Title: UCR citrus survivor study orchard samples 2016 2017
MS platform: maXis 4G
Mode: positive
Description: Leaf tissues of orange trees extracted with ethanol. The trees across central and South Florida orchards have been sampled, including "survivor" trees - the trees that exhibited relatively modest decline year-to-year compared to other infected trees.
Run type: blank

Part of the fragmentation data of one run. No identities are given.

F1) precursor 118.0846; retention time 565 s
76.933 [42], 85.008 [64], 90.944 [91], 109.035 [72], 115.964 [52]
118.086 [1000]

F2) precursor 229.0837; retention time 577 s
136.961 [78], 166.994 [81], 173.106 [123], 175.038 [114], 186.957 [174]
187.040 [147], 192.962 [111], 202.944 [105], 206.131 [111], 229.082 [1000]

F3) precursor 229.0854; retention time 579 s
143.998 [103], 161.029 [106], 181.952 [99], 184.932 [96], 191.944 [120]
202.943 [116], 204.970 [113], 221.148 [92], 223.187 [103], 229.083 [1000]

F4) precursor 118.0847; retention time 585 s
78.921 [34], 85.040 [42], 115.003 [36], 118.085 [1000]

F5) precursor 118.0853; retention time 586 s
96.992 [54], 118.086 [1000]

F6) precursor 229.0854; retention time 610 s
150.014 [112], 151.111 [134], 181.938 [105], 193.971 [90], 195.797 [123]
211.931 [116], 214.055 [90], 216.150 [220], 223.959 [108], 229.082 [1000]

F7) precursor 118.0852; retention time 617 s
76.927 [39], 118.085 [1000]

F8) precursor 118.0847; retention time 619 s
94.944 [42], 114.023 [58], 118.085 [1000]

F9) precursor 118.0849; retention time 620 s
74.936 [41], 88.863 [39], 118.085 [1000]

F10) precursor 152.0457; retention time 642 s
127.971 [68], 129.938 [106], 147.032 [135], 149.016 [63], 152.046 [1000]

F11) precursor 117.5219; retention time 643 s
74.924 [1000], 113.937 [700]

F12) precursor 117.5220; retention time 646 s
102.940 [1000], 105.021 [783], 115.964 [405]

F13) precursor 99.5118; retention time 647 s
88.003 [1000], 88.021 [252], 89.000 [270], 92.931 [189], 97.009 [631]
97.029 [198]

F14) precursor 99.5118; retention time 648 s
88.999 [804], 92.947 [357], 97.008 [1000], 97.996 [554]

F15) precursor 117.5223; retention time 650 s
74.936 [808], 76.929 [538], 104.937 [923], 106.138 [1000]

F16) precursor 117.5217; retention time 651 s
76.928 [842], 93.940 [1000], 104.938 [1000]

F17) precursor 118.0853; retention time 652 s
76.935 [47], 94.942 [109], 111.021 [53], 118.084 [1000]

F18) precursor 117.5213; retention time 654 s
76.932 [1000], 92.949 [636]

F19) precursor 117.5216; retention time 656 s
116.969 [1000], 117.073 [256], 117.945 [291], 117.962 [582]

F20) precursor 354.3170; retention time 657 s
77.005 [128], 96.919 [137], 99.061 [231], 131.089 [235], 252.888 [137]
259.119 [137], 310.362 [150], 331.305 [530], 332.304 [239], 354.319 [1000]

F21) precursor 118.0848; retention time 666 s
108.918 [39], 112.934 [20], 118.086 [1000]

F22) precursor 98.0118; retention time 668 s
79.940 [559], 88.000 [544], 98.011 [1000]

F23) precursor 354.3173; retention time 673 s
77.004 [161], 117.073 [208], 147.084 [235], 231.097 [150], 313.288 [150]
331.257 [177], 331.298 [596], 332.299 [177], 349.300 [250], 354.320 [1000]

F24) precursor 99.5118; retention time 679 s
74.934 [318], 88.006 [1000], 96.978 [424], 97.009 [864]

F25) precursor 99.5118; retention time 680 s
79.018 [114], 79.042 [45], 88.009 [170], 89.004 [125], 97.010 [1000]

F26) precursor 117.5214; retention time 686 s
76.932 [1000], 94.944 [232]

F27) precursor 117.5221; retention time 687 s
94.941 [476], 97.009 [595], 98.959 [643], 104.939 [548], 111.960 [1000]
115.965 [309]

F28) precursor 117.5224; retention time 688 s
94.941 [568], 95.030 [1000], 111.957 [541]

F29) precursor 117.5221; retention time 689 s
76.932 [1000], 94.945 [210], 112.951 [370]

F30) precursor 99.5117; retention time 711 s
74.938 [280], 88.002 [667], 88.996 [280], 96.994 [467], 97.008 [1000]

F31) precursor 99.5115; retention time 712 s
93.658 [103], 97.011 [945], 98.008 [194], 99.511 [1000]

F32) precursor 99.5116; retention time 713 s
90.506 [188], 93.999 [194], 97.008 [629], 98.002 [88], 99.511 [1000]

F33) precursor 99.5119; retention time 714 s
87.999 [294], 97.010 [1000], 97.114 [400]

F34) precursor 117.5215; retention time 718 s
116.069 [247], 116.973 [1000], 117.070 [165], 117.957 [847], 117.982 [153]
118.002 [447]

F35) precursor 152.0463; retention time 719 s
91.055 [99], 133.928 [90], 136.052 [129], 152.043 [1000]

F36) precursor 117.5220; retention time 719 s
116.973 [1000], 117.073 [351], 117.943 [324], 117.957 [595], 117.980 [311]

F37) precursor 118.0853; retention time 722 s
76.933 [88], 118.086 [1000]

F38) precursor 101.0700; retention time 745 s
98.005 [58], 101.070 [1000]

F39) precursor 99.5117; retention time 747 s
88.004 [397], 92.942 [185], 97.008 [1000], 97.898 [192], 98.006 [397]

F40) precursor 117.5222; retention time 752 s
74.937 [800], 94.943 [543], 104.947 [1000], 110.958 [686]

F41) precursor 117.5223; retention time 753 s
75.047 [878], 76.929 [757], 93.948 [757], 98.011 [1000], 104.938 [575]
112.951 [606], 115.961 [757]

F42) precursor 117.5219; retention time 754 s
75.060 [978], 76.935 [1000]

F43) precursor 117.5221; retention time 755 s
76.930 [595], 90.008 [595], 94.943 [1000]

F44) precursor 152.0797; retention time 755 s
94.065 [844], 109.071 [344], 110.069 [1000], 130.028 [938], 133.927 [656]
135.063 [688], 137.093 [750]

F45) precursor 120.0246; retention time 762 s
99.058 [315], 100.012 [1000]

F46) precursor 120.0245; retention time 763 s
96.939 [882], 112.965 [1000]

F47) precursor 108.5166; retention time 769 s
91.052 [758], 93.069 [636], 97.011 [1000]

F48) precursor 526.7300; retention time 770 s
90.976 [116], 162.904 [153], 188.910 [260], 190.900 [1000], 192.893 [136]
208.913 [463], 269.878 [145], 358.761 [149], 480.715 [153], 523.602 [149]

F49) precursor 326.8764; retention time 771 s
90.978 [232], 158.961 [243], 210.882 [172], 220.866 [217], 233.894 [285]
251.914 [202], 261.895 [1000], 271.092 [180], 279.902 [491], 284.911 [247]

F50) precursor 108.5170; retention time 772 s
79.934 [379], 88.002 [586], 97.008 [552], 98.012 [1000]

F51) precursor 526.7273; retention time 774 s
107.968 [136], 184.881 [200], 188.904 [298], 190.867 [213], 190.900 [1000]
191.904 [234], 192.899 [217], 208.910 [447], 284.813 [111], 358.805 [140]

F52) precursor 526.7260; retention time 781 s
190.901 [1000], 191.897 [129], 192.902 [111], 208.910 [242], 218.116 [86]
243.867 [81], 260.836 [81], 289.020 [78], 502.489 [66], 524.250 [91]

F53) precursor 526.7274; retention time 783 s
132.987 [77], 188.906 [112], 190.900 [1000], 208.910 [131], 267.007 [64]
278.968 [54], 334.349 [60], 386.991 [73], 479.689 [54], 480.825 [56]

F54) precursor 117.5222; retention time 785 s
74.937 [905], 115.965 [1000]

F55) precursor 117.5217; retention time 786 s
74.937 [1000], 98.961 [679]

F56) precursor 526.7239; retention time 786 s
188.907 [60], 190.901 [1000], 191.904 [205], 208.876 [100], 208.909 [160]
233.224 [62], 290.999 [62], 321.117 [83], 519.917 [68], 524.327 [65]

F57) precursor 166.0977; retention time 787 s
120.079 [67], 122.085 [53], 124.089 [302], 125.070 [53], 126.110 [73]
142.073 [65], 148.086 [138], 150.062 [44], 150.080 [53], 166.099 [1000]

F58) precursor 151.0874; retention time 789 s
109.073 [79], 110.072 [49], 122.082 [30], 123.972 [37], 124.095 [67]
134.097 [40], 151.088 [1000]

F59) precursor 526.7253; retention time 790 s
95.081 [72], 128.067 [69], 158.966 [69], 190.901 [1000], 208.914 [120]
346.799 [95], 358.823 [113], 411.173 [77], 438.060 [72], 480.738 [77]

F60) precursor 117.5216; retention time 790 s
74.936 [800], 76.930 [650], 114.978 [1000]

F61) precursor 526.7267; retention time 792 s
188.050 [83], 188.908 [113], 190.902 [1000], 191.900 [156], 192.914 [80]
208.909 [168], 209.909 [122], 296.871 [92], 371.167 [83], 471.220 [89]

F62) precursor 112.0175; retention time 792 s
78.998 [75], 88.004 [401], 89.002 [165], 97.009 [1000], 98.006 [182]
100.013 [157], 106.014 [778], 107.012 [393], 109.019 [142], 110.016 [169]

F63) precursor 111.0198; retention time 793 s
88.004 [632], 89.000 [136], 97.009 [1000], 98.007 [222], 106.014 [542]
107.015 [81], 109.017 [93]

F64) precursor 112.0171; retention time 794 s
88.005 [406], 89.000 [112], 97.009 [1000], 98.007 [294], 100.011 [131]
106.013 [652], 107.014 [93], 109.019 [408], 110.015 [117], 112.016 [66]

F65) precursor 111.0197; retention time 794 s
88.004 [314], 89.000 [90], 97.008 [1000], 98.005 [174], 100.012 [173]
101.013 [152], 106.015 [421], 107.009 [103], 109.020 [182], 111.020 [165]

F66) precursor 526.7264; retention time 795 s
107.969 [72], 146.089 [64], 188.906 [90], 190.902 [1000], 191.896 [140]
208.910 [345], 301.809 [66], 358.809 [80], 469.382 [84], 523.598 [96]

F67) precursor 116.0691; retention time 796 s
76.932 [25], 92.946 [38], 116.069 [1000]

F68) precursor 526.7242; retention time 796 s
180.986 [98], 184.894 [95], 190.899 [1000], 206.877 [84], 206.917 [98]
208.913 [272], 210.916 [87], 302.827 [78], 311.010 [98], 352.807 [75]

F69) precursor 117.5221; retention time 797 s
97.952 [1000]

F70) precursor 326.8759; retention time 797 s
90.975 [304], 158.960 [448], 228.874 [204], 233.902 [487], 235.898 [196]
261.893 [1000], 279.902 [344], 281.898 [348], 284.908 [257], 302.918 [209]

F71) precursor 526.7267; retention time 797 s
188.814 [132], 188.954 [154], 190.901 [1000], 191.902 [171], 208.914 [303]
288.947 [149], 291.788 [118], 382.969 [132], 447.721 [127], 482.719 [114]

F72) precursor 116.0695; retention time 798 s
102.943 [43], 110.942 [61], 116.069 [1000]

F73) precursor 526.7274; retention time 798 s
188.909 [78], 190.902 [1000], 208.913 [207], 357.146 [124], 364.975 [88]
388.991 [81], 488.683 [83], 496.681 [99], 506.447 [91], 523.585 [81]

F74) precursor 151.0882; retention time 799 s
91.041 [113], 111.088 [278], 121.062 [185], 122.964 [144], 124.087 [206]
134.076 [299], 151.088 [1000]

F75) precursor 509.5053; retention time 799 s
225.233 [127], 226.212 [194], 253.269 [147], 254.248 [736], 255.248 [214]
282.274 [1000], 283.280 [199], 299.310 [101], 310.314 [155], 509.502 [695]

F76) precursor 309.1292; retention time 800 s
80.944 [95], 82.937 [78], 90.973 [101], 155.066 [82], 199.096 [91]
200.092 [85], 240.896 [88], 249.216 [72], 291.106 [82], 309.131 [1000]

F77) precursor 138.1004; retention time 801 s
95.952 [135], 97.076 [230], 98.094 [146], 110.078 [169], 116.963 [67]
121.043 [213], 138.101 [1000]

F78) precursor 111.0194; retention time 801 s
78.997 [52], 84.992 [52], 88.005 [536], 89.003 [123], 97.008 [1000]
98.006 [350], 98.096 [61], 100.013 [119], 106.015 [521], 109.016 [192]

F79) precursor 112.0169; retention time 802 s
79.998 [116], 88.004 [598], 89.001 [125], 97.009 [804], 98.006 [325]
100.010 [155], 106.014 [1000], 107.013 [233], 109.016 [255], 112.017 [136]

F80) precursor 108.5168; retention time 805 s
83.059 [246], 108.519 [1000]

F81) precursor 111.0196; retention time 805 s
76.059 [54], 88.003 [612], 92.005 [54], 97.009 [1000], 98.006 [404]
99.111 [77], 106.014 [701], 107.012 [149], 109.019 [272], 111.018 [195]

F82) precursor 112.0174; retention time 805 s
79.997 [57], 88.003 [191], 89.002 [236], 97.009 [1000], 98.007 [359]
100.012 [89], 106.015 [367], 107.011 [296], 109.019 [233], 110.016 [118]

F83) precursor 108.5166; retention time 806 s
97.002 [1000], 107.010 [973]

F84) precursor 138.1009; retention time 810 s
96.058 [56], 111.019 [59], 135.953 [54], 138.103 [1000]

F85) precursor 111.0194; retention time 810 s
88.004 [691], 89.008 [120], 91.003 [70], 93.045 [70], 97.008 [1000]
98.007 [165], 106.013 [646], 107.009 [287], 109.015 [274], 111.019 [229]

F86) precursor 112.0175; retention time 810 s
88.004 [159], 96.969 [50], 97.008 [1000], 98.005 [239], 101.951 [63]
106.015 [539], 107.014 [248], 107.948 [45], 109.020 [67], 112.016 [81]

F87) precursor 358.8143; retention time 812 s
80.945 [194], 81.068 [187], 148.979 [209], 190.905 [1000], 222.981 [209]
242.832 [261], 314.848 [217], 324.358 [179], 334.995 [187], 357.261 [276]

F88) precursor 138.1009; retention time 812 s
80.948 [197], 138.100 [1000]

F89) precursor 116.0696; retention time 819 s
74.937 [178], 116.069 [1000]

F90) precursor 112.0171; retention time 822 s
78.997 [135], 88.003 [335], 89.003 [181], 97.009 [776], 98.007 [192]
100.012 [181], 106.014 [1000], 107.011 [171], 109.016 [179], 110.021 [95]

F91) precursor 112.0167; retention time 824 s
79.997 [83], 88.005 [637], 89.003 [150], 90.001 [96], 97.009 [1000]
98.005 [334], 99.007 [93], 106.016 [754], 107.001 [83], 110.018 [140]

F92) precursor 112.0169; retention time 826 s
88.003 [322], 97.009 [1000], 98.006 [277], 101.013 [96], 103.992 [124]
105.998 [96], 106.013 [534], 107.013 [237], 109.018 [150], 110.016 [96]

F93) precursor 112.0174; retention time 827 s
83.056 [94], 86.032 [107], 88.002 [501], 89.002 [184], 90.002 [90]
97.009 [1000], 100.009 [107], 106.014 [963], 107.012 [579], 109.019 [224]

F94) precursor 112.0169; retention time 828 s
78.998 [49], 88.002 [202], 97.009 [1000], 97.095 [61], 98.008 [362]
99.004 [67], 100.014 [65], 106.013 [488], 107.011 [263], 110.010 [128]

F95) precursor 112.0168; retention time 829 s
88.004 [206], 89.001 [109], 97.009 [1000], 98.007 [410], 102.953 [109]
106.016 [636], 107.013 [148], 109.020 [135], 110.013 [191], 112.017 [148]

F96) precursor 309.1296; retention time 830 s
80.948 [160], 107.968 [80], 141.130 [76], 146.070 [95], 177.055 [111]
184.976 [103], 206.094 [76], 242.842 [76], 282.955 [92], 309.128 [1000]

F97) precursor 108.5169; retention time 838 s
107.965 [1000], 108.077 [316]

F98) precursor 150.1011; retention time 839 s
80.943 [147], 82.944 [172], 107.965 [66], 108.059 [69], 110.081 [85]
124.085 [44], 130.930 [72], 132.077 [69], 133.074 [176], 150.101 [1000]

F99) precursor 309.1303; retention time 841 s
90.976 [213], 114.981 [74], 162.979 [97], 175.002 [93], 176.974 [116]
207.073 [62], 230.155 [70], 253.007 [70], 269.224 [85], 309.130 [1000]

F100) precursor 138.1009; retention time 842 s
82.064 [70], 116.974 [107], 123.087 [78], 128.963 [46], 138.102 [1000]

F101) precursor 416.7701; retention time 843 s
80.947 [1000], 82.944 [204], 107.965 [158], 190.895 [217], 226.951 [171]
233.019 [125], 249.862 [117], 250.082 [112], 266.828 [133], 359.032 [129]

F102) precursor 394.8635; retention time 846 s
90.975 [473], 145.009 [146], 158.961 [606], 182.887 [111], 222.975 [124]
226.951 [1000], 228.025 [146], 348.003 [124], 393.213 [168], 393.298 [212]

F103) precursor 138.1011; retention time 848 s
80.936 [47], 80.952 [73], 98.060 [81], 109.074 [92], 116.971 [71]
119.060 [66], 119.957 [47], 121.065 [81], 133.970 [100], 138.101 [1000]

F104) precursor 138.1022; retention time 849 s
80.945 [82], 111.068 [58], 124.067 [40], 138.100 [1000]

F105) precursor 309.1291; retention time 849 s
80.948 [253], 82.943 [93], 90.971 [148], 166.109 [97], 174.013 [101]
226.952 [89], 263.129 [139], 268.278 [114], 288.942 [110], 309.130 [1000]

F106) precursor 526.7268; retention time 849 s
80.948 [235], 90.974 [101], 158.960 [130], 186.906 [105], 190.901 [1000]
208.918 [279], 226.949 [246], 231.012 [156], 342.928 [105], 505.959 [120]

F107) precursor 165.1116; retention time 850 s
80.947 [70], 83.058 [67], 105.074 [84], 107.060 [115], 109.038 [67]
124.087 [609], 125.087 [112], 145.952 [84], 148.086 [67], 165.111 [1000]

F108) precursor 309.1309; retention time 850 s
80.938 [106], 83.031 [133], 124.086 [99], 140.902 [117], 175.037 [140]
193.167 [99], 200.112 [121], 248.203 [102], 307.227 [114], 309.129 [1000]

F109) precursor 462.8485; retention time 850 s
90.974 [238], 158.966 [324], 162.105 [143], 182.875 [162], 226.953 [1000]
248.997 [152], 282.980 [138], 294.939 [319], 405.799 [143], 419.971 [148]

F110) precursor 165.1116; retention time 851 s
119.972 [96], 122.071 [46], 124.081 [134], 124.102 [55], 125.056 [50]
128.069 [61], 148.086 [116], 149.085 [51], 154.994 [59], 165.113 [1000]

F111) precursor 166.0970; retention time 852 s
80.947 [142], 83.063 [77], 109.075 [74], 123.089 [171], 124.036 [88]
124.085 [863], 124.115 [68], 125.081 [197], 148.083 [254], 166.101 [1000]

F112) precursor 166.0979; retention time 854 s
80.951 [104], 83.058 [345], 109.074 [138], 120.081 [108], 124.085 [1000]
125.080 [362], 136.075 [121], 148.071 [121], 149.073 [125], 166.099 [823]

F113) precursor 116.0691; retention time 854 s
74.938 [57], 75.054 [37], 92.942 [57], 93.958 [53], 116.069 [1000]

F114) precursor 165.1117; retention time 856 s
119.974 [163], 122.083 [185], 123.090 [146], 124.052 [163], 124.089 [247]
125.082 [129], 136.097 [141], 145.952 [146], 148.089 [292], 165.109 [1000]

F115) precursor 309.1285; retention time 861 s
82.942 [142], 90.977 [95], 163.023 [125], 172.982 [95], 175.953 [57]
176.972 [78], 219.900 [101], 222.130 [71], 307.175 [145], 309.128 [1000]

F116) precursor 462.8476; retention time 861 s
90.975 [324], 99.096 [132], 158.962 [491], 220.986 [103], 226.949 [1000]
227.953 [117], 234.905 [117], 250.966 [117], 292.982 [107], 294.940 [424]

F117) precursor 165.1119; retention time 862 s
80.948 [51], 119.973 [44], 123.089 [86], 124.087 [218], 125.077 [62]
136.078 [59], 147.091 [94], 148.083 [119], 149.076 [70], 165.110 [1000]

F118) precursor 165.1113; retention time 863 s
80.947 [209], 95.049 [191], 107.059 [236], 121.973 [227], 123.968 [273]
124.086 [1000], 125.081 [536], 147.963 [209], 148.080 [609], 149.096 [218]
